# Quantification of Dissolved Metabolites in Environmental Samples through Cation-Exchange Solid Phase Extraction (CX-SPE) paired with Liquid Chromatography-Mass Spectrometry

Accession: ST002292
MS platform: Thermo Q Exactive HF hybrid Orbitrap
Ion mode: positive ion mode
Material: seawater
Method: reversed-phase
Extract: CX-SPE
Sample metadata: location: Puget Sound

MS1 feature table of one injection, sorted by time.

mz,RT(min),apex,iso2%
136.039,2.93,1.2e5,-
194.081,2.93,6.7e4,-
130.086,2.93,1.1e5,-
222.887,2.93,8.6e4,-
251.201,2.93,8.4e4,-
191.023,2.93,7.5e4,-
142.572,2.94,1.2e5,-
131.064,2.94,9.6e4,-
237.057,2.94,7.5e4,-
236.222,2.94,6.3e4,-
201.089,2.94,2.5e5,-
142.123,2.94,1.6e5,-
229.122,2.94,1.4e5,-
228.098,2.94,1.3e5,-
169.122,2.94,9.7e4,-
100.510,2.94,8.0e4,-
101.097,2.95,4.5e5,-
121.557,2.95,3.5e5,-
252.198,2.95,2.9e5,-
186.044,2.95,2.7e5,-
145.122,2.95,2.5e5,-
347.241,2.95,2.5e5,-
119.054,2.95,2.1e5,-
263.058,2.95,1.6e5,-
262.050,2.95,1.3e5,-
233.097,2.95,1.2e5,-
202.016,2.95,1.1e5,-
110.049,2.95,1.0e5,-
207.585,2.95,9.6e4,-
262.238,2.95,8.0e4,-
231.108,2.95,6.8e4,-
145.017,2.95,1.1e5,-
288.112,2.96,1.0e5,-
204.054,2.96,1.0e5,-
165.066,2.97,3.1e5,-
216.096,2.98,2.7e5,-
211.144,2.98,1.2e5,-
171.102,2.99,7.3e4,-
197.097,3.00,1.3e5,-
151.091,3.00,1.0e5,-
188.563,3.00,2.0e5,-
99.014,3.01,9.1e4,-
121.065,3.01,8.2e4,-
229.108,3.03,7.9e4,-
197.097,3.03,3.4e5,-
151.092,3.03,2.9e5,-
174.149,3.03,9.2e4,-
218.073,3.04,9.2e4,-
101.060,3.04,8.3e4,-
110.522,3.05,1.3e5,-
178.080,3.05,7.4e4,-
137.133,3.05,7.4e4,-
158.549,3.05,9.3e4,-
125.060,3.06,1.0e5,-
129.055,3.06,6.9e4,-
188.563,3.06,1.8e5,-
252.217,3.06,1.2e5,-
208.133,3.07,1.1e5,-
177.055,3.07,2.1e5,-
163.039,3.07,6.3e4,-
207.159,3.08,1.5e5,-
229.141,3.08,1.3e5,-
99.014,3.08,7.7e4,-
95.086,3.08,2.5e5,-
143.107,3.11,1.3e5,-
260.151,3.12,1.2e5,-
232.154,3.13,1.3e5,-
169.050,3.13,7.1e4,-
192.066,3.13,7.0e4,-
214.905,3.15,7.3e4,-
134.060,3.16,2.5e5,-
147.044,3.16,2.6e5,-
110.522,3.16,1.3e5,-
292.100,3.17,1.3e5,-
99.014,3.18,8.0e4,-
102.533,3.19,6.5e4,-
188.563,3.20,1.9e5,-
120.056,3.21,1.4e5,-
136.076,3.21,1.2e5,-
110.522,3.22,1.3e5,-
129.128,3.23,9.4e4,-
130.123,3.24,4.6e5,-
157.047,3.30,2.8e5,-
202.086,3.31,8.1e4,-
170.118,3.33,6.6e4,-
136.100,3.34,8.9e4,-
134.090,3.36,6.3e4,-
138.055,3.37,2.8e5,-
164.071,3.38,1.9e5,-
301.137,3.40,1.4e5,-
324.213,3.40,6.2e4,-
99.014,3.40,9.0e4,-
214.905,3.41,6.4e4,-
136.076,3.43,3.1e5,-
212.128,3.43,3.5e5,-
228.985,3.44,8.3e4,-
227.070,3.46,1.1e5,-
135.117,3.50,1.1e5,-
188.564,3.51,2.3e5,-
127.112,3.51,7.5e4,-
173.071,3.52,8.3e4,-
163.039,3.53,2.7e5,-
125.096,3.53,2.7e5,-
107.086,3.53,1.0e5,-
102.533,3.53,9.3e4,-
143.107,3.54,3.9e5,-
152.570,3.54,9.8e4,-
221.060,3.54,7.9e4,-
286.097,3.54,6.5e4,-
273.167,3.54,2.0e5,-
251.186,3.54,1.9e5,-
135.044,3.54,1.4e5,-
166.086,3.54,7.9e4,-
254.070,3.55,8.4e4,-
165.091,3.55,7.0e4,-
231.051,3.55,2.0e5,-
157.086,3.55,1.2e5,-
148.052,3.56,9.7e4,-
338.025,3.56,8.0e4,-
175.097,3.56,7.8e4,-
222.887,3.56,6.6e4,-
210.538,3.56,2.9e5,-
92.523,3.56,9.5e4,-
208.036,3.56,8.9e4,-
219.543,3.57,2.1e5,-
150.091,3.57,8.3e4,-
157.134,3.58,1.4e5,-
133.968,3.58,8.0e4,-
141.091,3.58,1.6e5,-
99.532,3.60,2.8e5,-
179.037,3.61,1.6e5,-
415.254,3.61,9.6e4,-
161.060,3.62,8.2e4,-
188.563,3.62,2.4e5,-
460.312,3.62,1.1e5,-
136.076,3.63,2.0e5,-
316.064,3.63,7.7e4,-
437.236,3.64,3.6e5,-
200.128,3.65,6.8e4,-
99.014,3.67,6.9e4,-
188.563,3.68,2.6e5,-
204.139,3.68,1.4e5,-
446.260,3.69,1.2e5,-
102.533,3.70,1.0e5,-
195.088,3.71,1.7e5,-
138.091,3.71,2.8e5,-
212.128,3.71,1.3e5,-
279.170,3.71,7.4e4,-
173.081,3.72,4.5e5,-
111.044,3.72,8.2e4,-
155.070,3.73,1.0e5,-
188.563,3.75,2.2e5,-
124.076,3.75,8.6e4,-
164.071,3.76,1.5e5,-
99.014,3.76,8.4e4,-
168.138,3.77,8.8e4,-
216.096,3.79,1.9e5,-
199.131,3.80,8.5e4,-
121.065,3.81,2.6e5,-
177.149,3.81,1.1e5,-
167.086,3.82,8.1e4,-
213.092,3.82,7.0e4,-
102.533,3.82,1.1e5,-
222.207,3.82,7.1e4,-
195.081,3.82,7.0e4,-
115.958,3.83,9.0e4,-
188.564,3.83,2.7e5,-
316.064,3.83,1.9e5,-
216.094,3.84,1.7e5,-
210.538,3.85,9.2e4,-
236.113,3.86,2.4e5,-
264.144,3.86,8.4e4,-
241.068,3.86,7.2e4,-
322.051,3.86,1.9e5,-
159.065,3.86,1.6e5,-
231.052,3.86,6.6e4,-
213.925,3.86,6.5e4,-
131.107,3.87,1.8e5,-
140.011,3.87,3.3e5,-
208.155,3.87,2.5e5,-
102.533,3.87,1.4e5,-
172.133,3.88,1.9e5,-
172.556,3.88,7.7e4,-
246.087,3.88,6.5e4,-
142.123,3.88,1.9e5,-
125.096,3.88,8.6e4,-
124.112,3.88,8.4e4,-
188.128,3.89,3.4e5,-
233.186,3.89,1.6e5,-
210.110,3.89,1.0e5,-
156.050,3.89,7.6e4,-
188.564,3.89,2.7e5,-
167.107,3.89,1.6e5,-
91.028,3.90,1.4e5,-
141.037,3.90,8.4e4,-
146.060,3.91,3.9e5,-
183.138,3.91,9.3e4,-
246.207,3.91,7.0e4,-
152.017,3.92,2.2e5,-
194.118,3.93,1.9e5,-
216.096,3.94,1.9e5,-
102.533,3.96,1.4e5,-
208.061,3.96,8.2e4,-
252.217,3.98,1.5e5,-
314.085,3.98,1.1e5,-
224.186,3.98,9.7e4,-
207.159,3.98,2.7e5,-
229.141,3.98,1.0e5,-
99.014,3.98,6.5e4,-
137.060,4.01,4.0e5,-
102.533,4.01,1.7e5,-
211.097,4.01,1.6e5,-
226.180,4.02,1.1e5,-
157.122,4.02,9.1e4,-
139.112,4.03,2.1e5,-
230.118,4.03,7.8e4,-
99.014,4.03,6.8e4,-
174.055,4.04,7.4e4,-
161.060,4.06,8.0e4,-
188.564,4.08,3.0e5,-
279.171,4.10,8.8e4,-
235.154,4.11,7.6e4,-
280.212,4.12,8.3e4,-
102.533,4.12,1.5e5,-
257.136,4.12,1.3e5,-
194.118,4.13,1.9e5,-
188.564,4.14,3.1e5,-
476.307,4.14,1.8e5,-
140.107,4.14,9.1e4,-
225.160,4.15,7.9e4,-
102.533,4.16,1.5e5,-
481.262,4.16,6.7e4,-
204.102,4.17,1.1e5,-
156.138,4.17,1.0e5,-
141.051,4.17,2.0e5,-
99.014,4.19,6.5e4,-
490.286,4.21,9.9e4,-
184.043,4.21,8.8e4,-
206.118,4.21,1.2e5,-
169.122,4.21,1.0e5,-
145.065,4.21,8.0e4,-
107.086,4.22,1.2e5,-
130.123,4.22,4.0e5,-
150.055,4.22,1.6e5,-
382.150,4.22,1.3e5,-
252.080,4.23,3.4e5,-
231.567,4.23,2.4e5,-
405.135,4.23,9.2e4,-
467.106,4.23,8.1e4,-
153.055,4.23,3.8e5,-
102.533,4.23,1.9e5,-
99.014,4.23,6.8e4,-
188.564,4.24,3.5e5,-
151.112,4.25,1.2e5,-
188.563,4.28,3.5e5,-
187.144,4.28,1.6e5,-
214.069,4.28,9.5e4,-
162.091,4.28,8.6e4,-
102.533,4.28,1.5e5,-
171.138,4.29,6.5e4,-
226.180,4.31,7.6e4,-
102.533,4.31,1.7e5,-
121.065,4.31,9.7e4,-
182.154,4.32,2.4e5,-
183.102,4.32,1.1e5,-
200.128,4.32,8.5e4,-
99.014,4.32,6.5e4,-
205.084,4.32,8.7e4,-
172.133,4.34,9.2e4,-
194.118,4.34,2.1e5,-
124.112,4.34,1.3e5,-
188.564,4.35,3.2e5,-
155.107,4.35,2.6e5,-
207.088,4.35,2.3e5,-
169.134,4.35,1.4e5,-
205.097,4.36,1.9e5,-
102.533,4.36,1.9e5,-
141.091,4.37,1.2e5,-
206.082,4.37,1.8e5,-
95.086,4.38,3.8e5,-
174.565,4.38,1.2e5,-
246.170,4.38,7.9e4,-
224.128,4.38,7.3e4,-
307.097,4.38,7.1e4,-
169.086,4.38,2.4e5,-
167.070,4.38,1.0e5,-
225.149,4.44,6.6e4,-
102.533,4.46,1.8e5,-
150.055,4.46,6.4e4,-
177.128,4.46,4.6e5,-
159.117,4.46,9.3e4,-
143.107,4.47,8.5e4,-
125.096,4.47,9.7e4,-
206.118,4.48,1.4e5,-
105.034,4.48,7.4e4,-
392.059,4.50,6.7e4,-
144.138,4.52,2.8e5,-
255.944,4.52,1.8e5,-
177.055,4.52,1.7e5,-
370.075,4.52,1.2e5,-
155.107,4.54,1.1e5,-
109.102,4.55,1.7e5,-
236.222,4.55,1.5e5,-
146.060,4.55,1.1e5,-
213.146,4.55,1.2e5,-
534.313,4.56,6.7e4,-
330.192,4.56,6.3e4,-
152.107,4.57,2.6e5,-
314.085,4.57,6.4e4,-
275.143,4.59,8.3e4,-
188.564,4.60,3.3e5,-
230.085,4.60,1.6e5,-
227.110,4.60,9.6e4,-
340.260,4.60,3.3e5,-
385.318,4.61,7.8e4,-
225.149,4.62,9.1e4,-
166.123,4.63,1.0e5,-
102.533,4.63,2.3e5,-
139.112,4.64,9.3e4,-
157.122,4.64,7.0e4,-
302.197,4.64,6.4e4,-
138.995,4.65,9.7e4,-
213.925,4.65,6.3e4,-
182.129,4.66,2.4e5,-
180.102,4.67,1.1e5,-
274.090,4.67,1.1e5,-
216.097,4.68,1.7e5,-
161.060,4.68,1.6e5,-
188.564,4.69,4.1e5,-
197.117,4.69,2.1e5,-
150.092,4.69,1.4e5,-
160.031,4.69,1.0e5,-
134.071,4.71,1.7e5,-
199.988,4.71,4.1e5,-
276.913,4.71,9.3e4,-
121.029,4.73,2.2e5,-
149.060,4.73,2.0e5,-
212.128,4.73,7.7e4,-
257.186,4.73,7.3e4,-
173.117,4.73,6.3e4,-
188.564,4.74,3.7e5,-
109.102,4.74,1.9e5,-
164.060,4.74,1.1e5,-
520.334,4.74,7.7e4,-
102.533,4.74,2.4e5,-
155.107,4.75,1.5e5,-
148.076,4.76,2.0e5,-
167.070,4.76,7.3e4,-
286.942,4.77,1.2e5,-
190.090,4.77,6.9e4,-
166.080,4.77,1.5e5,-
564.360,4.78,6.4e4,-
216.160,4.79,2.2e5,-
188.564,4.80,4.0e5,-
139.112,4.80,8.2e4,-
134.071,4.81,1.7e5,-
161.060,4.81,1.5e5,-
342.080,4.81,1.6e5,-
344.207,4.81,7.7e4,-
350.083,4.82,1.1e5,-
163.076,4.82,8.8e4,-
181.086,4.82,8.7e4,-
206.082,4.83,6.7e4,-
111.021,4.83,3.9e5,-
107.086,4.83,1.6e5,-
123.117,4.83,8.3e4,-
330.228,4.84,8.3e4,-
267.159,4.84,1.0e5,-
140.049,4.87,6.6e4,-
183.115,4.88,1.8e5,-
307.088,4.88,1.1e5,-
153.051,4.89,1.3e5,-
390.034,4.89,9.9e4,-
195.994,4.89,9.8e4,-
200.578,4.89,8.6e4,-
237.585,4.89,7.5e4,-
140.050,4.89,7.0e4,-
399.144,4.89,1.9e5,-
266.061,4.89,1.5e5,-
173.564,4.89,7.0e4,-
301.102,4.90,3.7e5,-
220.589,4.90,2.8e5,-
440.171,4.90,2.6e5,-
148.552,4.90,1.8e5,-
137.112,4.90,1.5e5,-
317.075,4.90,1.5e5,-
342.129,4.90,1.2e5,-
292.092,4.90,1.1e5,-
226.160,4.90,8.3e4,-
179.089,4.90,7.5e4,-
281.027,4.90,7.4e4,-
260.076,4.90,6.9e4,-
160.562,4.90,6.4e4,-
182.154,4.90,4.0e5,-
237.083,4.90,2.9e5,-
200.076,4.90,2.6e5,-
102.533,4.90,2.5e5,-
296.052,4.90,2.3e5,37
163.579,4.90,2.1e5,-
130.542,4.90,1.9e5,-
